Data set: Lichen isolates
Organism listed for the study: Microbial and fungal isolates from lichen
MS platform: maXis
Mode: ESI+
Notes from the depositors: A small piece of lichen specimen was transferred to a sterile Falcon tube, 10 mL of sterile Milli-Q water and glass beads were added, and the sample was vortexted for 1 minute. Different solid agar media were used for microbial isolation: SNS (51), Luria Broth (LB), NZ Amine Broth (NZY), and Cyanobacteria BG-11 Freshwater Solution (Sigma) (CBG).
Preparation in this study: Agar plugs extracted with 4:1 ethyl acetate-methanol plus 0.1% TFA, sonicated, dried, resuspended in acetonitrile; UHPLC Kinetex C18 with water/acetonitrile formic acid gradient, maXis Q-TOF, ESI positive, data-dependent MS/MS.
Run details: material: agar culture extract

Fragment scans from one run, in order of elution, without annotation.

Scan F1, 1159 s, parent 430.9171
145.0607 5 / 151.0764 6 / 158.9614 33 / 168.9783 5 / 174.8155 7 / 205.0861 5 / 226.9501 100 / 227.9560 5 / 240.9720 6 / 276.1692 6 / 292.2090 5 / 294.9471 5 / 311.2877 7 / 320.9516 5 / 325.0042 5 / 362.9284 10 / 367.0621 5 / 385.0545 7 / 427.2589 4 / 428.2899 7 / 428.7644 6 / 429.2921 9 / 429.3368 4

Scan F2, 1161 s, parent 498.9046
88.0231 9 / 112.8464 9 / 134.1784 9 / 153.0294 10 / 153.8504 9 / 155.9037 8 / 158.9641 28 / 194.9750 12 / 225.9771 10 / 226.9497 100 / 292.1978 12 / 294.9370 25 / 340.2625 11 / 362.9299 60 / 377.2508 9 / 403.1403 9 / 430.8952 12 / 430.9294 32 / 441.2918 12 / 453.2789 13 / 455.3081 20 / 456.4977 10 / 459.1326 9 / 495.3403 9 / 495.8897 11 / 496.3032 36 / 496.8171 26 / 497.3705 12

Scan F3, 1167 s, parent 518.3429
148.8685 7 / 154.0415 7 / 159.9969 10 / 226.9514 13 / 232.1173 8 / 243.9374 6 / 305.1563 6 / 317.9218 7 / 318.9305 8 / 333.9828 7 / 362.9072 13 / 379.9137 7 / 381.2533 9 / 395.9223 8 / 413.0537 7 / 430.9226 7 / 447.9163 8 / 451.9015 8 / 453.3751 10 / 460.0355 7 / 477.3191 11 / 482.3053 6 / 507.3579 6 / 508.3626 7 / 515.3511 19 / 516.3574 12 / 516.4549 9 / 518.3405 100

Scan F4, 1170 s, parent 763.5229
158.9691 8 / 189.0142 9 / 216.9184 12 / 226.9520 29 / 240.9575 8 / 243.1623 9 / 265.9659 8 / 318.2416 9 / 393.2659 8 / 402.9355 8 / 405.3402 8 / 444.9772 9 / 447.9167 9 / 486.9082 9 / 526.5768 11 / 553.5731 9 / 562.1003 8 / 655.2299 9 / 661.5472 8 / 706.2307 8 / 709.7895 9 / 710.9035 8 / 719.8627 8 / 723.0329 9 / 741.8855 8 / 750.4429 9 / 761.4091 8 / 763.5128 100

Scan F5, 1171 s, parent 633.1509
85.0816 11 / 90.9742 10 / 156.9704 10 / 158.9622 12 / 212.1181 11 / 226.9489 62 / 229.9606 11 / 335.9940 10 / 362.9265 23 / 430.9119 23 / 431.9124 9 / 496.8913 10 / 499.4011 11 / 532.4760 10 / 537.9553 10 / 543.3467 9 / 563.2194 9 / 563.4661 72 / 564.4678 18 / 566.9476 11 / 585.4745 10 / 598.3910 11 / 607.0081 11 / 619.2548 12 / 629.8943 10 / 631.1123 23 / 631.4391 40 / 633.1490 100

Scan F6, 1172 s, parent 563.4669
158.9648 27 / 173.0780 13 / 186.0728 8 / 200.9489 7 / 226.9515 23 / 294.9401 8 / 307.2001 6 / 339.6990 7 / 362.9290 22 / 420.8899 8 / 430.9099 15 / 461.2227 6 / 479.8124 8 / 492.1762 7 / 496.0385 7 / 498.9017 7 / 499.0351 7 / 506.4296 7 / 532.2953 8 / 532.3444 7 / 545.4819 7 / 548.0178 7 / 552.2004 7 / 554.2509 8 / 560.5071 13 / 561.3831 14 / 561.4778 6 / 563.4642 100

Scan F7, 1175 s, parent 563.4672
105.9999 5 / 158.9623 21 / 182.8155 6 / 226.9493 26 / 227.9614 5 / 231.0688 6 / 241.1112 5 / 258.8631 4 / 276.9274 5 / 292.1378 5 / 294.9412 17 / 299.2487 5 / 327.1957 6 / 361.8683 5 / 362.9250 12 / 363.9309 10 / 430.9102 27 / 431.9159 8 / 439.7724 6 / 445.0387 5 / 460.7823 6 / 545.3882 6 / 561.1222 5 / 561.2889 5 / 561.3297 7 / 561.3984 8 / 561.4632 6 / 563.4615 100

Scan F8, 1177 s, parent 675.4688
117.8751 8 / 131.0808 9 / 158.9620 9 / 173.0789 8 / 186.9734 12 / 197.9790 8 / 217.1073 8 / 226.9510 32 / 265.9672 12 / 293.1984 8 / 316.1935 10 / 337.1452 8 / 343.1982 9 / 373.9951 12 / 430.9195 16 / 460.3919 9 / 469.9333 12 / 472.0465 9 / 515.8139 9 / 519.2505 12 / 537.4119 9 / 590.9353 11 / 612.1791 9 / 631.3552 9 / 634.9661 9 / 641.4271 10 / 672.4357 14 / 675.4648 100

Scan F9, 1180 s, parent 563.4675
129.9884 8 / 158.9082 7 / 158.9662 26 / 160.1727 8 / 173.0777 7 / 216.9241 10 / 218.7866 6 / 226.9500 31 / 227.9629 8 / 294.9324 13 / 299.2562 7 / 309.3418 9 / 362.9250 53 / 363.9248 11 / 430.9136 35 / 431.9144 7 / 498.9019 7 / 498.9899 7 / 516.9503 8 / 517.3215 7 / 532.3405 9 / 546.5178 7 / 552.7783 9 / 560.3803 12 / 560.5430 7 / 561.0746 7 / 561.3999 7 / 563.4628 100

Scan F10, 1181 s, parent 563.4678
70.9495 9 / 95.0370 7 / 114.1551 9 / 158.9603 15 / 174.0742 6 / 186.1268 7 / 226.9505 24 / 257.1334 8 / 282.2686 6 / 294.9304 14 / 321.2472 5 / 362.9216 37 / 413.3195 8 / 430.9183 22 / 431.2284 6 / 431.9237 6 / 459.4669 7 / 479.3361 9 / 488.2843 7 / 491.2751 9 / 498.0078 7 / 525.1188 10 / 556.8443 7 / 560.3582 9 / 560.4911 8 / 560.8282 9 / 561.3948 14 / 563.4621 100

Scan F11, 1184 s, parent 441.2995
128.1368 38 / 176.8982 34 / 226.9517 73 / 227.8942 60 / 251.0488 37 / 270.9291 37 / 304.9577 40 / 305.1663 35 / 309.2006 33 / 311.6921 37 / 315.1511 75 / 359.3703 37 / 371.1627 100 / 372.1749 47 / 384.3096 56 / 396.0327 44 / 398.9532 37 / 399.2554 50 / 401.2782 37 / 408.2667 45 / 408.8047 57 / 415.9910 44 / 436.9890 36 / 437.2429 40 / 437.3969 37 / 438.2454 75 / 439.3645 63 / 439.6600 40

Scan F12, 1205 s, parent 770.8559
44.9294 5 / 90.9836 6 / 153.0107 7 / 158.9643 16 / 223.0174 7 / 226.9509 100 / 227.9511 14 / 230.9302 5 / 232.1204 5 / 242.9324 5 / 265.1425 6 / 265.9700 6 / 294.9353 5 / 315.8810 5 / 324.0121 6 / 351.2113 6 / 362.9230 31 / 363.9331 6 / 370.1125 5 / 405.9090 6 / 430.9110 29 / 457.3304 7 / 498.9020 26 / 565.1333 6 / 566.8880 20 / 634.8749 17 / 702.8755 18 / 770.8640 11

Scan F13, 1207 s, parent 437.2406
217.1033 59 / 226.9519 31 / 292.9278 42 / 301.2916 50 / 302.2978 51 / 321.3124 45 / 346.9975 48 / 357.3570 39 / 371.1631 100 / 373.1470 52 / 375.2260 48 / 379.3044 44 / 384.4462 60 / 395.4032 47 / 406.2494 57 / 418.2390 64 / 421.3575 92 / 435.3300 44
